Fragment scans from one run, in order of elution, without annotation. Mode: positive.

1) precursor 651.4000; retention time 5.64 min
176.9855 36
187.0061 29
189.0054 55
191.0011 100
203.0211 26
205.0164 35
239.0367 26
335.1522 27
336.1549 38
337.1472 92

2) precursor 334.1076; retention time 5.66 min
169.0155 5
174.9899 6
185.0104 5
189.0055 10
290.0814 33
304.0613 5
318.0764 53
319.0837 69
320.0875 6
334.1075 100

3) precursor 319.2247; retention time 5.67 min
93.0703 5
96.0307 5
107.0855 5
120.9803 4
181.8156 5
198.8546 4
298.0526 4
305.0692 100
319.2233 9

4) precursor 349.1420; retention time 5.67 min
303.1909 34
304.0974 38
318.0757 22
319.1200 31
321.2009 42
332.0927 49
333.1001 74
334.1073 100
335.1155 90
339.2123 93

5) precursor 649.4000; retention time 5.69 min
174.9904 39
179.0370 22
185.0116 31
189.0062 71
203.0220 27
233.0835 22
237.0421 32
333.1417 24
334.1550 24
335.1526 100

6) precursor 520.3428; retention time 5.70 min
60.0818 8
86.0973 25
104.1079 76
125.0006 10
184.0743 100

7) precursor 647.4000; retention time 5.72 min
283.1143 6
285.1306 5
329.1186 4
331.1362 25
332.1558 21
333.1522 100
334.1553 10
350.1663 3
351.1631 14

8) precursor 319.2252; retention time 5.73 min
105.0698 6
305.0684 100

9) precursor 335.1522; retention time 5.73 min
169.0160 45
170.9953 31
174.9903 72
179.0368 32
185.0110 45
189.0059 100
191.0369 33
317.1791 52
318.0768 38
319.0832 58

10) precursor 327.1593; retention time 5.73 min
91.0547 30
103.0547 23
107.0495 39
119.0495 100
135.0807 16
147.0441 45
151.0755 27
163.0752 25
179.0706 22
257.0811 78

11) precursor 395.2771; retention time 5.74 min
98.0969 100
182.1541 18
311.1176 55
312.1207 6
395.2771 26

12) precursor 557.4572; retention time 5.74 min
67.0549 53
69.0705 48
81.0705 100
93.0706 41
95.0860 80
105.0704 43
109.1017 48
119.0859 78
133.1017 40
557.4583 50

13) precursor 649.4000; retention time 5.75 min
174.9900 40
179.0369 26
185.0107 39
189.0058 77
203.0213 31
215.0217 30
225.0427 24
233.0839 25
237.0423 26
335.1525 100

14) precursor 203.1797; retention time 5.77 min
95.0861 54
105.0703 28
107.0860 29
109.1016 35
119.0859 23
121.1015 25
133.1014 29
147.1170 92
161.1327 20
203.1797 100

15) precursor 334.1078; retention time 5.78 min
169.0158 3
174.9902 4
189.0058 5
290.0815 29
302.0821 5
304.0614 5
318.0765 48
319.0841 68
320.0877 6
334.1078 100

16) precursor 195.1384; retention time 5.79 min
67.0549 39
79.0548 22
81.0340 22
81.0704 69
83.0497 18
93.0703 46
95.0859 38
107.0859 19
135.1169 37
195.1380 100

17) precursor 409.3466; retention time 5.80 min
95.0858 71
107.0857 52
109.1013 37
121.1012 48
149.1323 58
163.1480 43
175.1479 38
177.1636 75
203.1792 100
205.1585 56

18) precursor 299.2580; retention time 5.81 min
55.0549 41
67.0548 31
69.0704 100
81.0703 64
83.0860 86
95.0859 66
97.1015 95
109.1014 48
121.1013 38
135.1167 28

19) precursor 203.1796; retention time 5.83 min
81.0705 26
95.0860 56
105.0703 54
107.0859 27
109.1016 38
119.0859 35
133.1014 46
147.1170 99
161.1328 31
203.1796 100

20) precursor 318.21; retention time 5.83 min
50.9676 5
56.9653 5
147.1675 5
154.0403 5
318.2125 100

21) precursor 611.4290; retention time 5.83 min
317.2093 100
318.2104 9
335.2073 96
336.2112 14
353.2169 16

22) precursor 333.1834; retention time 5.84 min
107.0857 5
225.0800 5
249.1497 10
283.1152 7
290.0817 35
318.0760 68
319.0851 100

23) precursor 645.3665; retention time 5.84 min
185.0109 28
189.0057 40
199.0266 19
203.0217 18
237.0786 48
253.0727 27
255.0893 34
349.1465 33
350.1496 19
351.1469 100

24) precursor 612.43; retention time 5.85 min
317.2092 75
318.2116 21
335.2070 100
336.2090 34
337.2050 10
353.2180 18
354.2198 7

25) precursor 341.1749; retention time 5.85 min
225.0911 8
253.0858 50
268.1088 11
269.1169 31
271.0964 100
272.1002 9
278.1299 9
285.1120 52
300.1355 83
310.1559 8

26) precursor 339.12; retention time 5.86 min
135.0441 100
137.0598 50
187.0755 38
231.0807 26
237.0547 29
261.0908 30
268.0728 24
269.0806 57
289.0859 66
291.1011 36

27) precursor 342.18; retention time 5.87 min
253.0860 50
254.0902 17
268.1091 10
269.1170 31
271.0966 100
272.1000 28
285.1121 51
286.1152 14
300.1357 66
301.1391 21

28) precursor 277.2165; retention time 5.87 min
67.0548 27
69.0704 22
79.0547 51
81.0703 47
93.0702 100
95.0858 28
107.0858 62
121.1013 41
135.1168 47
149.1324 23

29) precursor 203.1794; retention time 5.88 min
81.0703 16
95.0859 47
105.0701 16
107.0858 24
109.1014 32
119.0856 16
121.1013 19
133.1012 19
147.1167 46
203.1793 100

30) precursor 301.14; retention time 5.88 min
225.0907 28
253.0857 100
254.0900 37
269.1169 14
270.0884 12
271.0960 67
272.0995 20
285.1118 85
286.1152 29
301.1387 16

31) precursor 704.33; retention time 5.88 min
93.0745 5
132.0396 6
203.8468 6
363.1145 8
363.1564 100
364.1594 27
389.0093 7
401.1907 6
518.6672 7
641.2144 6

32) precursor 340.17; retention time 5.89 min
135.0441 22
253.0857 55
268.1092 27
269.0807 13
269.1169 31
271.0964 100
284.1042 20
285.1119 51
300.1355 78
311.1277 13

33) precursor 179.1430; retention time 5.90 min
67.0549 77
79.0548 53
81.0704 100
91.0546 44
93.0702 46
95.0859 92
105.0702 35
119.0857 48
155.9746 39
179.1432 77

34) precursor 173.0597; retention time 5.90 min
115.0544 85
116.0580 4
117.0700 10
131.0855 8
143.0491 92
144.0523 4
145.0647 2
145.1010 3
161.0597 4
173.0597 100

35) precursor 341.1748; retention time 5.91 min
225.0910 9
253.0856 49
254.0919 10
268.1086 15
269.1169 29
271.0963 100
272.0991 10
284.1046 9
285.1117 52
300.1353 74

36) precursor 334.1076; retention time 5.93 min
91.0546 3
93.0704 2
107.0859 2
290.0809 25
302.0807 3
304.0613 5
318.0759 40
319.0836 62
320.0880 4
334.1072 100

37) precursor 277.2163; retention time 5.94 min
67.0548 75
69.0705 67
79.0547 59
81.0340 71
81.0704 82
93.0702 100
95.0495 66
107.0858 66
151.1117 40
277.2160 49

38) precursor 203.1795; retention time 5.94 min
81.0703 36
95.0859 42
105.0701 40
109.1014 33
119.0857 34
121.1013 25
133.1011 38
147.1167 86
161.1324 28
203.1793 100

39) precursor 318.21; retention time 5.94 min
63.9230 100
87.9792 5
121.0698 5
121.9511 6
318.2121 81

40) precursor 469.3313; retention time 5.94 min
81.0703 25
95.0858 49
109.1013 30
121.1012 25
135.1166 34
137.1324 24
173.1324 30
187.1479 100
191.1793 50
233.1534 55

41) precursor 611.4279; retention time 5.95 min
317.2084 82
318.2083 6
335.2063 100
336.2093 19
353.2170 26
354.2198 3

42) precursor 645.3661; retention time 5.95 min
174.9897 47
181.0517 44
185.0106 30
189.0054 71
199.0261 60
201.0418 37
295.0834 66
309.0995 59
351.1462 100
369.1567 57

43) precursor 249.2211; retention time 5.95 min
55.0550 51
67.0549 72
69.0705 93
81.0340 100
81.0704 84
93.0704 41
95.0496 83
95.0859 42
151.1118 70
249.2215 43

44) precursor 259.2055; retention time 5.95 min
93.0703 23
105.0702 36
119.0857 22
133.1013 24
147.1168 33
157.1012 27
161.1325 36
171.1170 30
241.1952 34
259.2058 100

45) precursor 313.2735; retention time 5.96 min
57.0342 28
57.0706 100
67.0548 16
69.0704 18
71.0861 72
81.0704 22
83.0859 22
85.1016 44
95.0859 33
109.1013 17

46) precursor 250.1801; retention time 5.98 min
57.0705 64
67.0547 27
68.0626 44
81.0339 27
91.0545 26
105.0699 21
131.0854 35
152.1067 18
167.1302 100
250.1798 66

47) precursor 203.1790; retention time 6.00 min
81.0703 35
95.0858 64
105.0700 45
107.0857 30
109.1013 60
119.0855 46
133.1010 41
147.1166 83
161.1323 24
203.1791 100

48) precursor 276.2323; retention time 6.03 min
57.0705 100
67.0548 43
68.0626 50
79.0548 21
81.0704 18
93.0702 28
95.0857 19
152.1067 21
167.1304 81
276.2320 26

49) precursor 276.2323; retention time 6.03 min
57.0706 100
67.0548 49
68.0626 49
79.0547 29
81.0703 30
93.0702 50
95.0858 23
107.0858 28
152.1068 20
167.1303 71

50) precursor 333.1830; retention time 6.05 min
52.0287 5
67.0549 6
184.8031 5
229.2918 6
266.9981 6
290.0809 45
315.1631 6
318.0766 90
319.0838 100
325.2327 6

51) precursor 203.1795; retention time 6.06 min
81.0704 27
95.0859 62
105.0702 33
107.0858 34
109.1015 51
119.0858 29
121.1014 24
133.1013 32
147.1168 69
203.1795 100

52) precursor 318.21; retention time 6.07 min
60.0449 24
107.0854 15
119.8755 15
179.9817 15
199.1334 22
318.2115 100

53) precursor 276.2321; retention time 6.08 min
57.0706 100
67.0548 39
68.0627 57
79.0547 24
81.0704 25
93.0702 33
107.0858 24
152.1069 21
167.1304 85
276.2315 27

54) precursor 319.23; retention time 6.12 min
56.9653 3
60.0449 5
81.0702 5
95.0859 4
105.0696 5
109.1010 4
145.1020 3
160.0519 4
183.1525 3
305.0680 100

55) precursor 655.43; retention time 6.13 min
63.9561 48
173.0268 21
176.9849 29
183.0482 19
187.0062 19
189.0055 61
191.0008 100
197.0632 19
205.0166 26
339.1621 30

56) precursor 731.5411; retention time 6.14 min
280.1993 2
375.2636 2
379.2687 4
389.2529 5
446.3354 8
505.3695 3
506.3679 18
672.5042 10
673.5112 2
731.5406 100

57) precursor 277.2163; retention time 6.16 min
57.0706 49
67.0548 41
79.0547 48
81.0703 40
93.0702 100
95.0858 32
107.0858 62
121.1012 40
135.1167 44
167.1304 30

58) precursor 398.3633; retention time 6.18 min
60.0451 100
67.0548 8
69.0705 6
81.0704 13
83.0860 7
95.0859 12
109.1013 7
144.1382 37
280.2634 18
298.2742 9

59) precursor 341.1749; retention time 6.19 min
103.0545 46
105.0701 31
107.0494 64
133.0648 67
135.0804 44
150.0674 28
163.0753 63
165.0909 100
178.0987 24
271.0963 52

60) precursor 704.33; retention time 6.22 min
291.0999 2
317.1158 4
348.1335 20
349.1355 7
363.1565 100
364.1597 31

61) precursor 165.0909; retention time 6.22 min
103.0546 8
105.0701 24
115.9643 8
118.0415 12
133.0648 57
134.0732 8
135.0805 17
137.0596 7
150.0675 35
165.0910 100

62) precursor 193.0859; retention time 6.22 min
79.0547 17
103.0545 24
105.0701 61
118.0414 47
124.0519 17
133.0648 100
134.0731 17
135.0804 21
150.0675 51
165.0909 52

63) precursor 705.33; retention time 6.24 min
256.3163 2
317.1156 3
318.1186 3
348.1320 16
349.1361 21
363.1563 100
364.1600 91
365.1613 17
372.0045 2
376.2278 2

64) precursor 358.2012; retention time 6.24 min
103.0545 31
107.0494 39
133.0648 37
135.0803 23
163.0753 74
165.0910 100
166.0939 19
178.0983 23
271.0958 19
294.1257 26

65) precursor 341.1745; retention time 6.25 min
103.0546 44
105.0703 28
107.0494 63
133.0650 73
135.0805 41
150.0673 25
163.0754 71
165.0910 100
178.0989 23
271.0967 56

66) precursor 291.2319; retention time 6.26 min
67.0549 50
71.0862 43
79.0548 53
81.0704 62
93.0703 100
95.0859 43
107.0858 79
121.1014 68
135.1169 89
149.1324 54

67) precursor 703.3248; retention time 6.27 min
108.9395 3
348.1324 19
363.1569 100
364.1604 3

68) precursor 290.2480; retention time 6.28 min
67.0549 36
68.0627 37
71.0862 100
79.0548 19
93.0704 25
95.0859 19
107.0859 20
166.1228 18
181.1462 63
290.2481 29

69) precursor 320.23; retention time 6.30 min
109.1014 2
305.0682 100
306.0711 11
320.2271 14

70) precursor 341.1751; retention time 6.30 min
103.0546 39
105.0702 25
107.0495 58
133.0648 68
135.0803 36
150.0676 23
163.0754 56
165.0910 100
178.0987 24
271.0965 44

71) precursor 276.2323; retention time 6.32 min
57.0706 100
67.0549 68
79.0547 56
81.0704 49
93.0703 82
95.0859 44
107.0858 52
121.1013 54
135.1169 48
167.1304 56

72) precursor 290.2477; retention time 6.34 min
67.0548 60
68.0626 52
71.0861 100
81.0703 43
93.0702 64
95.0858 42
107.0858 40
121.1013 38
135.1168 38
181.1458 72

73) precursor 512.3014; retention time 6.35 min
69.0704 35
131.0491 13
137.0596 100
151.0751 11
163.0749 14
205.1217 10
263.1058 8
291.1019 14
305.1173 7
323.1275 9

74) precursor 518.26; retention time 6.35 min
107.0106 4
159.0415 100
160.0448 12
241.0468 8
379.1149 52
380.1195 24
381.1252 4

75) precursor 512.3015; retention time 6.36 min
69.0704 33
131.0493 10
137.0597 100
138.0628 11
151.0753 12
163.0753 12
205.1222 9
291.1009 11
323.1266 8
341.1394 4

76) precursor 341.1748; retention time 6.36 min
103.0545 46
105.0702 30
107.0494 63
131.0492 31
133.0648 68
135.0805 42
137.0596 30
163.0753 68
165.0909 100
271.0961 58

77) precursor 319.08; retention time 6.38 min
276.0652 72
289.0729 61
290.0779 20
291.0883 17
296.0631 30
302.0813 15
304.0602 56
305.0676 78
306.0750 31
319.0831 100

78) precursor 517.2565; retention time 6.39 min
66.0319 2
107.0107 2
159.0414 100
160.0451 4
227.1040 2
241.0471 7
379.0679 2
379.1150 61
380.1201 15

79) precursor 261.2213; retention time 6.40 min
67.0547 41
79.0546 35
81.0703 58
93.0702 60
95.0858 54
107.0857 47
121.1012 100
135.1167 56
243.2107 34
261.2207 92

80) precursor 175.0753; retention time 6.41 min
115.0543 13
117.0699 4
119.0854 1
129.0697 2
143.0490 5
144.0568 5
147.0802 3
160.0516 44
161.0550 2
175.0751 100

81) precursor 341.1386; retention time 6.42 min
137.0596 100
165.0909 27
175.0752 19
187.0752 28
239.0701 23
263.1066 35
270.0884 62
271.0958 50
283.0962 27
291.1013 71

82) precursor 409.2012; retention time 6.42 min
69.0705 31
137.0597 100
187.0753 27
270.0883 27
271.0966 31
283.0963 47
291.1013 52
323.1278 42
335.1270 22
338.1510 64

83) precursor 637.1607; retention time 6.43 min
289.0730 14
290.0806 13
304.0605 4
306.0758 4
318.0755 6
319.0836 100
320.0872 8
334.0707 10
591.1196 5
637.1603 29

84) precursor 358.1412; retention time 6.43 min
124.0520 10
131.0492 43
137.0596 54
150.0675 27
151.0388 100
162.0670 8
163.0751 10
189.0913 12
203.0701 12
259.0959 9

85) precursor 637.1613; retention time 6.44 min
289.0735 14
290.0804 15
304.0614 4
306.0765 4
318.0759 8
319.0842 100
320.0875 27
334.0709 10
591.1199 5
637.1610 22

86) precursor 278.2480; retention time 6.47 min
57.0706 86
67.0548 26
68.0626 50
69.0704 13
81.0704 24
95.0858 22
100.0759 10
152.1068 23
167.1303 100
278.2476 78

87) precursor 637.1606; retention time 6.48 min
289.0732 17
290.0804 11
304.0603 4
306.0764 3
318.0767 6
319.0837 100
320.0866 8
334.0714 10
591.1193 8
637.1605 34

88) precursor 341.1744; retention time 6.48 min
63.9577 43
103.0545 41
105.0701 36
107.0494 60
133.0647 73
135.0805 40
137.0596 53
163.0753 56
165.0910 100
271.0961 70

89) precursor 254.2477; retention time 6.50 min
55.0549 30
57.0706 53
69.0704 83
71.0860 30
81.0703 43
83.0859 100
95.0859 37
97.1015 74
114.0915 32
135.1167 33

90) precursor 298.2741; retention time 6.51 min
57.0705 65
67.0548 8
69.0704 20
74.0969 100
81.0703 13
83.0860 20
95.0858 27
97.1015 13
109.1014 21
280.2632 27

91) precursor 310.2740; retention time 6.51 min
69.0704 56
72.0813 60
81.0339 100
81.0703 43
83.0860 75
95.0495 81
98.0969 46
107.0857 47
221.1898 88
292.2637 47

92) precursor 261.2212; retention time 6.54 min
67.0548 48
79.0546 50
81.0703 73
93.0702 100
95.0858 57
107.0857 80
121.1012 87
135.1167 71
149.1323 55
261.2209 62

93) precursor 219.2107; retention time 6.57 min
81.0703 72
93.0702 71
95.0859 67
107.0858 71
109.1014 41
121.1013 97
135.1168 100
149.1324 76
163.1481 42
219.2105 68

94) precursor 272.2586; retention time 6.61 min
55.0549 39
57.0706 56
69.0705 100
71.0862 36
81.0704 28
83.0860 87
95.0860 20
97.1015 66
100.0763 22
111.1170 22

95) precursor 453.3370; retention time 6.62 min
81.0704 25
95.0859 44
107.0860 26
109.1015 22
121.1012 22
189.1637 35
217.1590 29
407.3312 46
435.3264 22
453.3370 100

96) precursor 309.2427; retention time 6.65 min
67.0549 66
69.0705 42
81.0704 100
83.0861 55
93.0703 42
95.0860 92
107.0859 29
109.1015 46
121.1015 59
135.1169 46

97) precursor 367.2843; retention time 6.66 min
67.0548 77
69.0341 25
69.0705 35
81.0704 95
83.0860 27
93.0702 27
95.0859 100
109.1014 56
121.1015 24
123.1169 24

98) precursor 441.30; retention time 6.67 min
57.0706 18
69.0705 89
81.0704 38
83.0859 31
95.0859 33
107.0859 34
109.0650 20
109.1015 28
121.1015 23
137.0597 100

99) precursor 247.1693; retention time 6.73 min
107.0858 7
119.0856 9
131.0855 8
133.1011 20
145.1010 10
159.1168 10
177.0907 7
201.1635 100
202.1672 8
247.1690 7

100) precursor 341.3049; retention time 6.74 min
57.0342 28
57.0705 100
69.0704 19
71.0861 80
81.0703 26
83.0859 21
85.1016 50
95.0858 38
97.1015 16
109.1013 18

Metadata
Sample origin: Euphorbiaceae
Instrument: Q-Exactive Plus
Preparation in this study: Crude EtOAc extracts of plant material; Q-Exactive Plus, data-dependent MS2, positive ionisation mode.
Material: plant crude extract
Method: Q-Exactive Plus, ddMS2, positive mode
Extract: ethyl acetate
Setting: New Caledonia
Title: New Caledonian Euphorbiaceae part1
